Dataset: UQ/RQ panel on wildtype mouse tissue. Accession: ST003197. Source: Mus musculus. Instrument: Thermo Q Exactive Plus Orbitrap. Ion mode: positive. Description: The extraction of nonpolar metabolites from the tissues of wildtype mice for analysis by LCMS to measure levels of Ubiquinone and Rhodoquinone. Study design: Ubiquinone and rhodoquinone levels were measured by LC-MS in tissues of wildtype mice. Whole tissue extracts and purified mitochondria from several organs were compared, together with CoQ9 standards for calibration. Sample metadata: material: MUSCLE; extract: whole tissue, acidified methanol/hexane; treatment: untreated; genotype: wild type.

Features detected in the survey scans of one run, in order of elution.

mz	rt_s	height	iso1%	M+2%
605.410	469	3.4e4	-	-
675.495	469	3.2e4	-	-
950.677	469	3.1e4	-	-
825.577	469	2.8e4	-	-
748.534	469	2.3e4	-	-
702.415	469	2.2e4	-	-
942.725	470	3.2e4	-	-
902.672	470	2.7e4	-	-
829.626	470	2.4e4	-	-
691.498	470	2.1e4	-	-
890.802	470	2.1e4	-	-
639.410	471	2.2e4	46	-
644.493	471	3.0e4	-	-
727.463	471	2.8e4	-	-
811.574	472	3.8e4	-	-
877.750	472	2.9e4	-	-
618.619	472	2.4e4	-	-
823.657	472	2.1e4	-	-
795.630	472	2.2e4	-	-
675.503	473	2.8e4	-	-
827.611	476	3.1e4	60	85
658.516	476	2.8e4	-	-
681.492	476	2.8e4	-	-
815.637	476	2.6e4	-	-
810.548	476	2.2e4	-	-
843.719	477	3.5e4	-	-
902.684	477	3.4e4	-	-
955.734	477	3.1e4	-	-
825.571	477	2.7e4	-	-
809.570	477	2.5e4	-	-
879.762	477	2.4e4	-	-
731.423	477	2.4e4	-	-
823.646	477	2.3e4	-	-
683.442	477	2.3e4	-	-
792.568	477	2.3e4	-	-
970.720	477	2.1e4	95	-
977.699	477	2.1e4	-	-
803.605	477	3.6e4	-	-
770.630	479	2.9e4	-	-
955.720	479	2.7e4	-	-
930.680	479	2.7e4	-	-
793.561	479	2.6e4	-	-
755.570	479	2.5e4	-	-
659.511	479	2.4e4	-	-
643.370	479	2.3e4	-	-
849.610	479	2.2e4	-	-
900.780	479	2.2e4	-	-
846.612	479	2.2e4	-	-
629.608	479	2.1e4	-	-
699.412	479	2.1e4	-	-
836.567	479	2.0e4	-	-
872.759	480	3.7e4	44	-
785.584	480	3.3e4	-	-
721.494	480	2.3e4	-	-
785.570	481	4.1e4	-	-
759.578	481	4.0e4	-	-
843.692	481	3.9e4	-	-
874.805	481	3.6e4	-	-
677.479	481	3.4e4	-	-
948.717	481	3.2e4	-	-
969.720	481	3.1e4	-	-
961.713	481	3.1e4	-	-
973.740	481	2.6e4	-	-
629.616	481	2.5e4	-	-
809.583	481	2.4e4	-	-
851.582	481	2.3e4	-	-
964.738	481	2.3e4	-	-
643.351	481	2.2e4	-	-
900.792	481	2.2e4	-	-
966.713	481	2.2e4	-	-
810.567	481	2.2e4	-	-
962.730	481	2.1e4	-	-
786.586	481	2.1e4	-	-
960.713	481	2.0e4	-	-
761.583	481	2.0e4	-	-
811.586	481	3.7e4	-	-
942.734	481	3.6e4	-	-
789.595	481	2.1e4	-	-
957.704	481	2.9e4	-	-
952.716	481	2.8e4	-	-
655.482	481	2.3e4	-	-
683.447	481	2.2e4	-	-
967.700	482	3.4e4	-	-
880.755	482	2.8e4	-	-
648.466	482	2.7e4	-	-
879.750	482	2.9e4	-	-
748.544	482	2.2e4	-	-
761.565	482	2.1e4	-	-
815.642	482	2.6e4	-	-
813.614	482	4.9e4	-	-
879.605	482	4.8e4	-	-
811.575	482	4.7e4	-	-
812.618	482	2.4e4	-	-
829.621	483	3.6e4	-	-
942.718	483	3.3e4	-	-
707.478	483	2.1e4	-	-
963.729	483	3.4e4	66	102
880.636	483	3.3e4	-	-
969.718	483	2.7e4	-	-
916.688	483	5.4e4	-	-
859.689	483	5.2e4	34	-
701.407	483	5.2e4	-	-
616.625	483	5.1e4	-	-
626.585	483	5.1e4	-	-
901.677	483	5.0e4	61	-
645.453	483	4.6e4	-	-
946.725	483	4.4e4	-	-
890.655	483	4.3e4	-	-
802.603	483	4.3e4	-	-
747.526	483	4.3e4	53	-
820.600	483	4.2e4	-	-
944.720	483	4.0e4	-	-
959.714	483	4.0e4	57	66
827.602	483	3.9e4	-	-
967.712	483	3.6e4	-	-
825.594	483	3.6e4	-	-
861.617	483	3.6e4	-	-
771.606	483	3.5e4	-	-
769.606	483	3.5e4	-	-
847.626	483	3.5e4	-	-
796.661	483	3.2e4	-	-
783.613	483	3.2e4	64	-
658.509	483	3.2e4	-	-
655.489	483	3.1e4	-	-
836.573	483	3.1e4	-	-
971.739	483	2.9e4	-	-
655.383	483	2.9e4	-	-
648.475	483	2.9e4	-	-
900.778	483	2.9e4	-	-
623.376	483	2.8e4	-	-
629.621	483	2.8e4	-	-
970.724	483	2.7e4	-	-
792.552	483	2.7e4	-	-
674.501	483	2.6e4	-	-
844.709	483	2.6e4	-	-
900.664	483	2.5e4	-	-
609.355	483	2.5e4	38	-
786.594	483	2.5e4	-	-
849.610	483	2.5e4	-	-
818.595	483	2.5e4	-	-
703.508	483	2.4e4	-	-
956.728	483	2.4e4	-	-
854.600	483	2.3e4	-	-
716.557	483	2.3e4	-	-
704.517	483	2.1e4	-	-
639.343	483	2.1e4	-	-
873.751	483	2.1e4	-	-
659.529	483	2.3e4	-	-
853.613	483	2.3e4	-	-
761.586	483	2.2e4	-	-
677.475	483	3.6e4	-	-
727.457	483	2.3e4	-	-
643.367	483	2.9e4	-	-
677.482	484	3.7e4	-	-
797.628	484	2.6e4	-	-
798.657	484	2.2e4	-	-
701.410	484	4.1e4	-	-
879.605	484	4.9e4	-	-
945.728	484	4.3e4	-	-
793.563	484	2.7e4	-	-
674.496	484	2.2e4	-	-
825.572	484	2.5e4	-	-
969.734	484	2.6e4	-	-
660.500	484	2.1e4	-	-
643.354	485	2.8e4	-	-
797.567	485	2.6e4	-	-
681.495	485	2.3e4	-	-
903.645	485	4.7e4	-	-
809.566	485	2.9e4	-	-
675.497	485	2.8e4	-	-
879.757	485	2.4e4	-	-
600.471	485	2.2e4	-	-
705.508	485	2.2e4	-	-
877.742	485	2.1e4	-	-
839.659	485	4.3e4	-	-
679.482	485	3.6e4	-	-
874.780	485	2.6e4	-	-
666.643	485	2.4e4	-	-
967.687	486	2.8e4	-	-
688.524	486	2.5e4	-	-
926.713	486	5.0e4	-	-
757.443	486	3.9e4	-	-
847.629	486	2.8e4	-	-
902.683	486	2.7e4	-	-
795.617	486	2.4e4	-	-
809.581	486	2.4e4	-	-
904.648	486	2.3e4	-	-
761.577	486	2.2e4	-	-
672.517	486	2.2e4	-	-
635.452	486	2.1e4	-	-
783.615	486	2.9e4	-	-
788.601	486	2.9e4	-	-
815.641	486	2.1e4	-	-
701.399	486	3.7e4	-	-
837.581	486	2.8e4	-	-
604.607	486	2.8e4	-	-
971.744	486	2.6e4	-	-
707.487	486	2.5e4	-	-
785.576	487	4.1e4	-	-
789.589	487	2.3e4	64	-
683.435	487	2.1e4	-	-
701.412	487	4.7e4	-	-
799.570	487	4.6e4	-	-
942.731	487	3.8e4	-	-
671.471	487	3.3e4	-	-
814.651	487	3.3e4	-	-
888.741	487	3.1e4	-	-
836.573	487	3.1e4	-	-
797.623	487	3.0e4	-	-
967.694	487	2.8e4	-	-
961.705	487	2.8e4	74	-
853.722	487	2.5e4	43	-
975.737	487	2.5e4	-	-
964.721	487	2.4e4	-	-
844.726	487	2.3e4	-	-
970.734	487	2.2e4	-	-
781.599	487	2.2e4	63	-
629.615	487	2.2e4	-	-
691.484	487	2.2e4	-	-
777.574	487	2.1e4	-	-
876.796	487	2.1e4	-	-
743.571	487	2.0e4	-	-
794.617	487	2.0e4	-	-
899.723	487	5.2e4	-	-
877.755	487	2.2e4	-	-
888.765	487	2.8e4	-	-
757.444	488	4.1e4	-	-
605.409	488	3.5e4	-	-
952.780	488	3.4e4	-	-
950.680	488	3.4e4	-	-
837.594	488	3.3e4	-	-
759.582	488	3.0e4	-	-
755.565	488	2.7e4	-	-
929.186	488	2.6e4	-	-
969.738	488	2.6e4	-	-
853.585	488	2.5e4	-	-
948.689	488	2.5e4	-	-
830.639	488	2.2e4	-	-
827.601	488	3.3e4	-	-
879.748	488	3.1e4	68	-
793.563	488	2.8e4	-	-
786.592	488	2.4e4	-	-
947.720	488	3.9e4	-	-
910.264	488	3.7e4	-	-
843.694	488	3.6e4	-	-
825.591	488	3.2e4	-	-
927.187	488	3.1e4	93	-
902.674	488	2.5e4	-	-
957.710	488	2.5e4	-	-
659.531	488	2.3e4	-	-
702.532	488	2.0e4	-	-
951.758	488	5.2e4	-	-
952.795	488	3.6e4	-	-
789.599	488	2.4e4	-	-
688.522	488	2.3e4	-	-
798.672	488	2.3e4	-	-
635.447	488	2.4e4	-	-
748.542	488	2.1e4	-	-
851.579	489	2.3e4	-	-
648.474	489	2.7e4	-	-
705.510	489	2.5e4	-	-
745.520	489	2.2e4	-	-
810.568	489	2.2e4	-	-
759.577	489	3.7e4	-	-
677.478	489	3.3e4	-	-
821.614	489	2.9e4	-	-
874.806	489	2.6e4	-	-
771.620	489	2.4e4	-	-
699.396	489	2.4e4	-	-
957.698	489	2.2e4	-	-
830.625	489	2.0e4	-	-
673.493	489	3.7e4	-	-
813.621	489	3.3e4	-	-
843.724	489	3.1e4	-	-
967.709	489	3.1e4	-	-
659.530	489	2.9e4	-	-
965.729	489	2.6e4	-	-
815.641	489	2.6e4	-	-
629.619	489	2.5e4	-	-
838.631	489	2.2e4	-	-
825.575	489	2.2e4	-	-
961.700	489	2.1e4	-	-
696.655	489	3.1e4	-	-
797.647	489	2.7e4	-	-
796.662	489	2.6e4	-	-
649.452	490	3.7e4	-	-
793.574	490	2.9e4	-	-
783.601	490	2.5e4	-	-
853.596	490	2.4e4	-	-
635.455	490	2.2e4	-	-
688.529	490	2.6e4	-	-
948.702	490	2.4e4	-	-
716.558	490	2.3e4	-	-
631.551	490	2.3e4	-	-
691.491	490	2.1e4	-	-
800.565	490	2.1e4	-	-
965.716	490	2.2e4	-	-
955.726	491	3.7e4	-	-
629.476	491	3.5e4	-	-
847.625	491	3.1e4	-	-
755.561	491	2.4e4	-	-
964.735	491	2.3e4	-	-
968.740	491	2.1e4	-	-
899.728	491	5.2e4	-	-
879.609	491	4.7e4	-	-
837.582	491	3.4e4	-	-
888.766	491	2.7e4	-	-
674.499	491	2.4e4	-	-
929.682	491	5.4e4	-	-
872.755	491	4.5e4	-	-
616.626	491	4.0e4	-	-
783.601	491	2.8e4	-	-
706.495	491	2.6e4	-	-
965.732	491	2.6e4	66	-
640.585	491	2.5e4	-	-
853.588	491	2.5e4	-	-
753.500	491	2.5e4	-	-
699.412	491	2.4e4	-	-
623.378	491	2.4e4	-	-
851.601	491	2.2e4	-	-
792.558	491	2.2e4	-	-
639.427	491	2.5e4	-	-
815.653	491	2.7e4	-	-
879.635	492	4.5e4	-	-
947.694	492	3.8e4	-	-
942.741	492	3.6e4	-	-
879.759	492	2.2e4	-	-
831.627	492	2.1e4	85	-
784.616	492	2.1e4	-	-
946.735	492	2.8e4	-	-
827.595	492	3.1e4	-	-
930.672	492	3.0e4	-	-
788.593	492	2.8e4	-	-
659.531	492	2.6e4	-	-
727.460	492	2.4e4	-	-
838.619	492	2.3e4	-	-
843.694	493	3.4e4	51	-
967.701	493	3.4e4	-	-
675.507	493	3.3e4	-	-
797.622	493	3.2e4	-	-
890.648	493	2.8e4	-	-
605.404	493	2.8e4	-	-
944.711	493	2.5e4	-	-
795.615	493	2.1e4	-	-
812.637	493	2.1e4	-	-
649.447	493	4.7e4	35	-
757.593	493	4.6e4	-	-
811.580	493	4.0e4	-	-
901.679	493	3.8e4	77	-
950.677	493	3.7e4	-	-
677.481	493	3.5e4	-	-
888.767	493	3.5e4	-	-
648.480	493	3.2e4	-	-
699.396	493	2.9e4	-	-
769.612	493	2.9e4	-	-
705.505	493	2.8e4	-	-
771.608	493	2.7e4	-	-
761.583	493	2.4e4	-	-
608.584	493	2.3e4	-	-
786.587	493	2.2e4	-	-
890.796	493	2.2e4	-	-
646.628	493	2.2e4	-	-
629.620	493	2.2e4	-	-
629.611	493	2.4e4	-	-
704.518	493	2.2e4	-	-
846.627	493	2.1e4	-	-
799.571	493	4.9e4	-	-
757.442	493	3.4e4	-	-
783.618	493	2.6e4	-	-
851.577	493	2.5e4	-	-
903.645	494	4.1e4	-	-
942.727	494	3.7e4	-	-
766.521	494	2.5e4	-	-
683.433	494	2.5e4	66	-
879.756	494	2.4e4	-	-
904.665	494	2.1e4	-	-
968.737	494	2.1e4	-	-
795.623	494	2.0e4	-	-
701.399	494	4.4e4	-	-
946.723	494	3.6e4	-	-
658.510	494	3.0e4	-	-
965.713	494	2.9e4	-	-
771.621	494	2.8e4	-	-
755.562	494	2.7e4	-	-
902.691	494	2.5e4	-	-
849.600	494	2.5e4	-	-
964.724	494	2.5e4	-	-
836.596	494	2.2e4	-	-
961.706	494	2.3e4	-	-
880.637	494	3.0e4	-	-
890.642	494	2.6e4	-	-
788.604	494	2.4e4	-	-
793.571	495	2.4e4	-	-
825.597	495	2.3e4	-	-
730.553	495	2.1e4	-	-
689.506	495	2.0e4	-	-
855.652	495	4.3e4	-	-
844.725	495	2.5e4	-	-
799.580	495	4.4e4	-	-
888.740	495	3.5e4	-	-
